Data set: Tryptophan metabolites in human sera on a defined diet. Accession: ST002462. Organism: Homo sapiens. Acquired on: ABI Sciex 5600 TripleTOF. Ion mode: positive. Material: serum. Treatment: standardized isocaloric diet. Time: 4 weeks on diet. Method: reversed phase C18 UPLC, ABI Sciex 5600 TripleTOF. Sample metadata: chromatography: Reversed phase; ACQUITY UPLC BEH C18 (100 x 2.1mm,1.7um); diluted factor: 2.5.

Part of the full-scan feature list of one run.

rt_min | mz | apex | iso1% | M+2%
8.20 | 157.100 | 6.2e1 | - | -
8.20 | 103.964 | 6.2e1 | - | -
8.28 | 97.974 | 3.4e2 | - | -
8.28 | 221.139 | 1.9e2 | - | -
8.28 | 355.149 | 1.1e2 | - | -
8.28 | 366.270 | 1.0e2 | - | -
8.28 | 297.155 | 8.2e1 | - | -
8.28 | 125.997 | 7.2e1 | - | -
8.28 | 188.075 | 5.6e1 | - | -
8.28 | 339.308 | 5.6e1 | - | -
8.28 | 142.099 | 4.5e1 | - | -
8.32 | 213.132 | 4.4e2 | - | -
8.32 | 427.342 | 2.9e2 | - | -
8.32 | 219.122 | 2.4e2 | - | -
8.32 | 249.141 | 2.4e2 | - | -
8.32 | 207.122 | 1.1e2 | - | -
8.32 | 263.157 | 1.0e2 | - | -
8.32 | 370.402 | 1.0e2 | - | -
8.32 | 233.138 | 8.7e1 | - | -
8.32 | 351.346 | 8.5e1 | - | -
8.32 | 166.103 | 7.8e1 | - | -
8.32 | 161.112 | 6.6e1 | - | -
8.36 | 157.137 | 6.5e2 | - | -
8.36 | 121.112 | 5.2e2 | - | -
8.36 | 93.077 | 1.6e2 | - | -
8.36 | 155.097 | 9.6e1 | - | -
8.36 | 115.102 | 8.5e1 | - | -
8.36 | 212.116 | 7.1e1 | - | -
8.43 | 191.124 | 1.0e2 | - | -
8.43 | 323.182 | 8.1e1 | - | -
8.43 | 116.080 | 6.3e1 | - | -
8.47 | 309.261 | 1.5e2 | - | -
8.47 | 251.153 | 1.5e2 | - | -
8.47 | 181.102 | 9.7e1 | - | -
8.47 | 274.200 | 6.0e1 | - | -
8.55 | 97.072 | 6.0e2 | - | -
8.55 | 79.060 | 2.0e2 | - | -
8.55 | 253.208 | 1.1e2 | - | -
8.55 | 383.338 | 1.1e2 | - | -
8.55 | 109.073 | 9.2e1 | - | -
